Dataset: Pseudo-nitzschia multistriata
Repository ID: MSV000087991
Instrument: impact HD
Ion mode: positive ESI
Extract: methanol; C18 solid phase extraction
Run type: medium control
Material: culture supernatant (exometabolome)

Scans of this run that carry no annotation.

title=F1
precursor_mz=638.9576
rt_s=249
MZ;RelativeIntensity
115.0367;328
117.0519;550
175.1034;430
186.0976;130
227.1261;121
233.1532;356
255.1335;120
283.0888;149
284.2785;318
291.2023;113
297.2648;290
313.1808;146
353.2707;411
354.2804;162
355.2881;229
357.1377;113
361.2212;125
389.2437;221
447.2865;112
501.2421;241
502.2373;124
505.3269;259
563.3765;249
621.4222;106
635.4228;134
636.3895;165
636.4536;140
637.4091;999

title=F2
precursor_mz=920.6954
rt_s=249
MZ;RelativeIntensity
86.9996;42
89.0157;401
95.0444;45
97.0579;70
113.0204;94
117.0527;122
133.0505;999
137.0220;41
175.0658;93
177.0827;320
178.0883;86
184.0433;47
221.1144;138
225.2334;44
265.1490;50
269.2788;48
287.1290;41
313.2952;89
314.3005;67
357.3227;96
461.3163;64
533.3826;62
903.6613;87
916.5264;45
916.6124;40
917.5375;140
918.5270;102
920.6951;390

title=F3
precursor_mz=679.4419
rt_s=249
MZ;RelativeIntensity
119.0468;80
133.0510;92
137.0220;81
153.0556;101
184.0467;271
185.0497;103
203.0743;99
284.2779;143
309.2655;96
311.2757;82
361.2205;179
366.2903;142
378.2256;87
383.3188;125
387.1906;141
388.1911;82
473.2565;96
495.2587;199
496.2635;81
551.3336;140
607.3914;155
608.4095;133
676.4487;335
676.5072;849
677.3752;427
677.4208;540
677.5143;375
679.4378;999

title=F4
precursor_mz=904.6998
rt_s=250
MZ;RelativeIntensity
89.0156;80
97.0588;54
101.0539;54
115.0734;443
117.0520;222
133.0511;124
157.0895;43
159.1063;40
173.1243;999
174.1280;133
175.1033;73
177.0849;104
193.0737;105
231.1722;192
233.1526;81
289.2196;57
901.5768;43
902.6844;110
904.6996;260

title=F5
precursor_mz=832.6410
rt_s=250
MZ;RelativeIntensity
71.0380;122
85.0565;143
87.0014;100
89.0153;441
117.0522;215
123.0040;108
133.0491;999
161.0882;115
169.1676;90
177.0829;543
178.0846;89
181.0537;91
184.0448;98
201.1397;120
221.1253;120
227.1166;103
295.1362;92
313.2957;170
323.1655;89
343.1469;82
357.3245;105
375.1996;90
487.3647;121
829.4760;195
829.5584;299
830.4706;95
830.5363;211
832.6399;370

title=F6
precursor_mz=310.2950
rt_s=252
MZ;RelativeIntensity
69.0215;23
71.9963;509
83.0392;26
95.0440;28
97.0598;27
100.0343;59
109.0615;26
114.0524;209
128.0706;202
135.0818;21
142.0886;167
156.1062;115
170.1234;71
184.1419;51
198.1579;42
226.1924;28
240.2102;33
254.2273;33
268.2458;20
268.2825;23
310.2952;999

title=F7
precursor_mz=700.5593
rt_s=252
MZ;RelativeIntensity
86.9990;53
89.0154;475
97.0591;74
107.0310;55
111.0775;84
113.0924;93
117.0525;75
133.0497;999
135.0791;55
155.1472;60
169.1650;67
177.0831;382
178.0857;54
184.0442;225
185.1245;54
221.1156;100
225.2380;95
263.1797;64
265.1469;91
313.2909;116
459.2699;67
461.3154;60
643.4858;54
670.4606;57
683.5286;138
697.3646;61
697.4584;173
698.4752;207

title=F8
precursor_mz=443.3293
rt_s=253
MZ;RelativeIntensity
72.9988;98
91.0126;96
129.0542;52
147.0329;85
149.0116;160
167.0250;475
225.0189;277
226.0199;63
284.9939;50
299.0487;69
324.9720;55
341.0043;78
342.9844;170
359.0168;696
360.0179;150
441.3484;999
443.3241;183

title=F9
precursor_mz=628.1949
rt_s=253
MZ;RelativeIntensity
72.9990;95
91.0138;69
149.0114;51
167.0249;113
223.0401;550
224.0410;106
225.0203;306
226.0209;62
266.9802;66
281.0332;67
284.9919;484
285.9933;118
286.9893;60
297.0663;55
299.0456;613
300.0460;168
301.0439;90
303.0040;80
355.0576;999
356.0583;353
357.0565;203
359.0165;304
360.0172;97
361.0154;66
371.0905;172
372.0915;67
373.0712;82
429.0814;82

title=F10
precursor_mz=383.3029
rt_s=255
MZ;RelativeIntensity
69.0203;18
81.0233;18
86.0245;19
97.0235;21
105.0312;35
107.0443;18
109.0227;29
109.0594;48
119.0490;26
121.0652;24
123.0020;20
123.0461;24
144.0167;20
147.0506;20
165.0594;22
168.0312;18
181.0563;25
183.0374;23
244.1527;22
255.0967;35
257.1369;42
269.2144;17
343.1128;35
363.1555;20
364.1535;21
367.1798;33
381.2809;36
383.3035;999

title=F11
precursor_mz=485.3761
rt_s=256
MZ;RelativeIntensity
91.0088;14
121.0248;14
125.0607;14
133.0652;26
135.0807;18
144.0146;15
145.0716;18
147.0852;18
159.0816;14
160.0439;21
188.0803;24
209.0529;15
237.0853;24
253.0865;17
255.1330;18
295.1322;17
355.2746;20
437.3282;15
482.3479;17
483.1351;21
483.2976;28
483.3599;328
485.3765;999

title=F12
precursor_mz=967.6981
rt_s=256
MZ;RelativeIntensity
113.0197;6
115.0734;14
173.1235;23
174.1277;5
231.1736;5
963.7463;8
964.7429;11
965.5317;6
965.6865;31
967.6987;999

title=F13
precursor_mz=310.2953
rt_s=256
MZ;RelativeIntensity
71.9967;127
72.0306;41
81.0233;44
95.0419;54
107.0451;64
114.0531;114
116.0672;52
119.0462;45
123.0054;118
123.0416;43
124.0347;42
124.0543;43
125.0589;47
128.0718;169
130.0862;74
131.0425;49
137.0595;61
139.0437;59
142.0905;92
144.1040;59
156.1061;72
170.1251;52
237.0907;100
251.1053;114
253.1244;51
284.2786;72
310.2943;999

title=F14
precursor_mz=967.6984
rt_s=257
MZ;RelativeIntensity
113.0205;6
115.0710;12
117.0513;6
173.1252;17
174.1290;9
965.6816;44
967.6984;999

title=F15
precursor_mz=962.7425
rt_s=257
MZ;RelativeIntensity
115.0729;461
117.0530;175
159.1054;47
173.1241;999
174.1266;84
175.1065;43
177.0832;47
231.1723;213
233.1516;58
289.2199;87
962.7369;259

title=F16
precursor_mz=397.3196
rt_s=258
MZ;RelativeIntensity
81.0229;21
95.0425;20
98.9976;18
109.0610;40
111.0400;18
121.0270;32
123.0409;20
125.0604;23
137.0214;17
159.0863;23
165.0600;17
178.0648;17
197.1046;31
199.1236;19
209.0518;37
210.0535;28
223.0720;39
228.2425;24
237.0865;32
357.1301;94
358.1415;20
379.3072;24
395.1769;19
395.3051;36
397.3185;999

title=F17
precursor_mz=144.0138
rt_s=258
MZ;RelativeIntensity
70.9475;40
111.9824;469
112.9901;999
113.9962;76
121.9280;156
125.9995;236
144.0146;198

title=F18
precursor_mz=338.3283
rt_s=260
MZ;RelativeIntensity
256.2435;999
257.2467;185
338.3279;147

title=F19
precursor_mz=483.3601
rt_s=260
MZ;RelativeIntensity
80.0020;7
97.0236;7
109.0618;14
123.0038;8
123.0789;7
137.0981;14
147.0807;7
151.0816;7
161.1037;13
175.0431;8
179.0427;8
183.0362;11
193.0529;8
195.0713;7
221.0908;8
223.0697;13
225.0212;7
237.0844;12
251.1090;15
343.1390;8
425.1743;9
439.3504;8
464.1315;13
480.3239;14
480.3778;7
481.2480;28
481.3515;27
483.3600;999

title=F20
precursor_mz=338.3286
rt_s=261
MZ;RelativeIntensity
102.0503;60
144.1044;44
256.2427;999
257.2475;323
279.1342;43
336.3167;41
338.3306;208

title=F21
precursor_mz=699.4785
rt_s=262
MZ;RelativeIntensity
89.0145;19
115.0360;51
117.0520;76
133.0495;22
157.0738;22
175.1037;61
176.1077;25
186.0953;27
233.1533;37
295.1329;18
313.1823;26
323.1299;24
341.1452;26
389.2405;62
390.2397;21
445.2706;21
447.2859;63
448.2898;28
505.3312;44
543.3350;19
563.3793;20
621.4219;31
679.4534;22
696.4731;31
697.3428;24
697.3988;32
697.4602;57
699.4789;999

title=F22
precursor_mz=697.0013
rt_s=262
MZ;RelativeIntensity
80.9847;203
115.0385;245
117.0529;999
157.0706;248
157.0886;326
175.1044;738
186.0965;324
215.1222;191
233.1517;551
234.1563;193
291.1982;186
313.1832;253
323.1255;398
331.1937;183
341.1429;302
371.2283;249
389.2418;434
447.2884;610
448.2921;189
503.3120;203
505.3306;427
563.3734;363
621.4163;322
679.4568;241
694.4377;242
694.4913;235
695.3765;230
695.4763;514

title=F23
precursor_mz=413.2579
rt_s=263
MZ;RelativeIntensity
95.0421;33
123.0040;36
139.0422;49
141.0546;32
144.0136;53
147.0870;41
170.9752;65
179.0776;33
188.9897;151
189.9823;34
209.0521;36
215.1237;36
228.2470;94
281.1168;33
301.1255;444
302.1315;91
303.1365;37
303.2921;33
312.3126;36
357.1355;39
371.1514;185
380.3435;36
381.3577;34
411.3342;419
413.2576;999

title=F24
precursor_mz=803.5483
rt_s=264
MZ;RelativeIntensity
117.0306;93
121.0274;71
137.0221;107
138.0548;75
144.0130;74
145.0098;68
184.0474;209
223.0737;80
253.1202;70
269.1165;65
297.1089;67
301.1240;86
305.1902;66
323.1715;64
341.1436;81
413.2572;999
414.2656;166
423.1974;81
445.1847;66
453.2272;71
457.1977;100
517.3740;71
701.4921;72
800.5639;94
801.4484;105
801.4988;201
801.5576;275
803.5591;230

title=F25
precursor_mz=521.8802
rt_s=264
MZ;RelativeIntensity
115.0723;672
117.0501;160
121.0635;184
133.0504;128
173.1244;999
181.0572;134
197.0522;155
231.1689;158
235.1076;172
293.1569;127
299.0396;129
300.0497;140
309.1485;123
311.2400;125
331.1925;143
429.2683;212
485.3384;121
519.3000;126
519.3624;360
520.3711;238

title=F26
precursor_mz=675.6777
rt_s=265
MZ;RelativeIntensity
81.0237;43
86.0137;52
97.0587;84
100.0328;51
107.0465;50
109.0612;76
121.0632;72
123.0790;57
125.0589;46
125.0939;64
128.0705;74
135.0812;96
139.0766;68
142.0905;57
149.0987;64
153.0945;49
156.1065;66
184.0464;61
184.1444;46
198.1571;61
212.1779;50
303.2895;178
304.2924;46
321.3034;255
322.3033;88
338.3283;999
339.3299;305
673.4684;139

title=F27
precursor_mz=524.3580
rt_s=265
MZ;RelativeIntensity
173.1248;65
209.0515;40
521.3768;153
522.3817;121
522.5923;999
524.3574;870

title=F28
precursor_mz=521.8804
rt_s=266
MZ;RelativeIntensity
95.0436;240
99.0045;326
115.0718;314
123.0455;281
124.0457;260
173.0491;263
173.1219;893
181.0540;283
181.0925;248
197.0486;243
221.0921;240
231.0748;230
231.1734;362
237.0901;344
311.2490;245
371.2279;344
463.2180;223
463.2772;278
485.3556;248
519.2465;569
519.3522;999
519.3839;875
520.3582;397

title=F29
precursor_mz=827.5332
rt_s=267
MZ;RelativeIntensity
121.0265;5
129.0179;12
147.0326;5
184.0452;6
191.1526;9
209.1662;16
219.1875;9
227.1782;28
237.1987;21
238.2070;5
255.2118;19
256.2144;9
277.2010;17
331.0863;72
332.0894;7
349.0964;11
377.1797;5
380.2395;9
433.2396;6
521.4143;22
522.4186;5
525.3167;6
575.3003;44
576.3104;10
823.5862;6
824.5739;13
825.5812;6
827.5338;999

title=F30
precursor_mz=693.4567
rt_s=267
MZ;RelativeIntensity
97.0219;27
115.0385;31
123.0423;27
157.0526;26
177.0842;25
179.0402;47
184.0474;84
195.0760;34
197.0509;26
207.1011;51
209.0526;26
209.0946;27
237.0887;31
277.2039;42
283.1552;35
291.1756;59
311.2787;31
313.1479;30
353.1681;29
361.2217;27
367.1572;26
437.2122;27
690.4166;41
690.4651;44
690.5097;47
691.4711;267
691.9567;35
693.4544;999

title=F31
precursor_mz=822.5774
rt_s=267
MZ;RelativeIntensity
84.9834;126
129.0163;159
131.0336;147
133.0513;194
135.0428;178
135.0824;118
147.0459;262
165.0614;263
175.0672;140
179.0760;195
191.0759;112
191.1523;120
209.0933;161
209.1657;203
221.0940;136
227.1782;427
233.1686;531
237.1989;357
255.2115;386
267.1007;220
277.1988;999
278.2042;272
321.2247;181
335.2058;153
379.2372;443
423.2692;116
433.2471;111
822.5765;753

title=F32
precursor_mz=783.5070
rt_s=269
MZ;RelativeIntensity
122.0578;8
184.0470;7
277.1979;5
312.3074;6
511.2101;5
780.5515;11
780.6375;16
781.5287;11
781.6410;14
783.5062;999

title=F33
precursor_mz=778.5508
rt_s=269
MZ;RelativeIntensity
86.9981;174
104.0663;234
121.0260;391
147.0488;193
149.0623;205
153.0563;272
165.0606;371
177.0630;388
179.0777;183
184.0435;573
197.0918;385
221.0913;210
233.1659;632
234.1728;174
239.1080;207
267.1006;233
277.1988;999
278.1982;226
312.3115;374
321.2282;175
335.2083;193
361.2209;428
379.2382;278
471.2100;198
775.4931;269
775.5526;418
776.5389;416
776.5918;268

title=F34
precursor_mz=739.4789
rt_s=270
MZ;RelativeIntensity
419.2332;10
467.1862;8
736.5363;8
737.5045;9
739.4792;999

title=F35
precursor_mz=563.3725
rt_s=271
MZ;RelativeIntensity
259.0412;145
427.2412;999
428.2445;245
429.2421;64
563.3737;121

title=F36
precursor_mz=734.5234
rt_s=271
MZ;RelativeIntensity
165.0606;999
209.0951;877
267.1030;638
277.1991;596
731.5135;802
732.5091;778

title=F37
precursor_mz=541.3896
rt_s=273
MZ;RelativeIntensity
81.0247;71
85.0195;54
109.0243;177
110.0325;94
127.0389;77
137.0975;48
141.0569;273
159.0158;89
187.0152;261
187.0684;57
201.1415;173
327.2210;78
359.2505;70
373.2299;452
374.2317;71
375.2305;45
387.2463;999
388.2506;229
389.2477;66
405.2580;198
406.2608;65
539.4306;53

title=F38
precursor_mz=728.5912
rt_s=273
MZ;RelativeIntensity
85.0569;76
89.0153;494
97.0590;71
117.0526;71
133.0502;800
177.0837;433
184.0450;76
221.1136;146
244.2093;102
292.2840;177
310.2970;120
341.3315;101
473.2914;93
487.3094;74
505.3174;79
518.4925;108
536.5023;999
537.5046;237
553.3778;93
554.5104;189
685.4362;683
686.4335;260
711.5643;166
712.5625;91
725.4515;108
725.5681;104
726.5073;138
728.5912;253

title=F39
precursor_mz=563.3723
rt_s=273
MZ;RelativeIntensity
151.0787;46
153.0587;115
211.1093;100
259.0428;132
310.2927;42
427.2407;999
428.2450;236
429.2410;71
561.4023;76
563.3751;169

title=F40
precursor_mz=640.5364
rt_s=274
MZ;RelativeIntensity
89.0162;148
121.0636;180
133.0497;262
149.0629;379
177.0624;331
181.0938;127
195.0746;126
199.0522;96
201.1410;259
209.0921;330
213.0867;173
227.1035;136
241.0851;330
255.1022;179
287.1307;116
413.2643;170
427.2820;145
441.2589;305
442.2614;97
459.3067;252
473.2872;999
474.2907;258
487.3037;827
488.3080;180
505.3148;373
506.3191;129
637.3831;163
638.3867;102

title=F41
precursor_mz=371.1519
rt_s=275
MZ;RelativeIntensity
102.0858;19
109.0242;19
121.0638;35
123.0425;23
125.0214;28
151.1124;29
159.0855;30
163.1191;20
167.0390;20
171.0793;18
242.9834;36
265.0851;20
269.0770;20
284.9944;33
311.1727;19
314.0797;24
324.3083;21
368.4130;356
369.2835;62
369.4160;133
371.1509;999

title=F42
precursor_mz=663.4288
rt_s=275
MZ;RelativeIntensity
359.1017;186
495.2686;43
527.2978;999
528.3010;299
529.3005;78
663.4280;277

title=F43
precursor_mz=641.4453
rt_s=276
MZ;RelativeIntensity
121.0625;150
137.0973;136
149.0628;393
177.0620;320
181.0942;210
195.0750;109
201.1405;194
209.0919;509
210.0967;83
213.0875;78
227.1043;194
241.0869;102
241.1210;137
255.1030;151
287.1298;108
395.2519;111
399.2849;91
427.2809;170
441.2588;154
445.2909;85
459.3071;300
473.2867;999
474.2918;253
487.3033;902
488.3069;250
489.3047;82
505.3149;397
506.3181;135

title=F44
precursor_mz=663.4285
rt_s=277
MZ;RelativeIntensity
182.0264;40
359.1010;192
495.2581;42
527.2978;999
528.3006;296
529.2977;76
663.4274;354

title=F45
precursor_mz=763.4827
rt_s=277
MZ;RelativeIntensity
459.1588;178
627.3544;999
628.3579;397
629.3602;70
761.5767;71
763.4836;621

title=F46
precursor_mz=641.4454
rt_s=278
MZ;RelativeIntensity
121.0634;178
137.0977;158
149.0629;479
177.0618;405
178.0689;110
181.0946;245
195.0744;159
199.0508;95
201.1413;203
209.0924;530
210.0968;88
227.1079;180
241.0835;125
241.1202;98
255.1027;149
287.1317;169
395.2516;107
399.2831;124
413.2601;92
427.2798;170
441.2609;427
445.2926;157
459.3074;196
473.2888;999
474.2916;311
487.3044;603
488.3092;204
505.3156;347

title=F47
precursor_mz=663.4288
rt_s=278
MZ;RelativeIntensity
195.0353;48
359.1018;214
439.1936;48
495.2595;121
527.2983;999
528.3015;386
529.3021;107
551.3274;51
659.5058;40
660.5103;284
661.3914;89
661.4672;86
661.5117;106
663.4287;358

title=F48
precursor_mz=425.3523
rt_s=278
MZ;RelativeIntensity
85.0571;34
89.0163;29
97.0200;31
107.0436;37
113.0189;37
119.0499;30
123.0054;49
135.0819;28
137.0239;44
144.0117;52
146.0269;133
149.0646;33
155.0711;30
163.1150;33
165.0277;37
172.0693;33
173.0557;29
175.0823;35
179.0394;35
179.0774;40
181.0544;44
237.0871;57
251.1091;33
279.1045;37
367.1927;33
423.2238;73
423.3310;42
425.3518;999

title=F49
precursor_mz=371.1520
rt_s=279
MZ;RelativeIntensity
97.0599;35
109.0618;65
121.0650;74
124.0516;67
125.0541;41
145.0709;48
163.0395;48
165.0206;56
178.9746;40
179.0436;48
181.0628;37
183.0362;40
199.9401;148
209.0568;65
223.0717;50
271.1001;52
297.1143;38
368.4140;473
369.2116;62
369.2853;131
369.4160;253
371.1519;999

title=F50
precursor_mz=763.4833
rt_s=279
MZ;RelativeIntensity
459.1599;204
627.3558;999
628.3577;269
629.3552;103
761.5798;303
763.4821;610

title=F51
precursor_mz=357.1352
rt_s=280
MZ;RelativeIntensity
81.0237;31
83.0395;27
100.0331;24
109.0588;25
121.0270;46
124.0479;31
147.0446;25
149.0958;25
161.0670;31
166.0614;32
182.9964;26
209.0528;24
214.1144;29
229.1677;25
354.3641;38
355.2694;185
357.1367;999
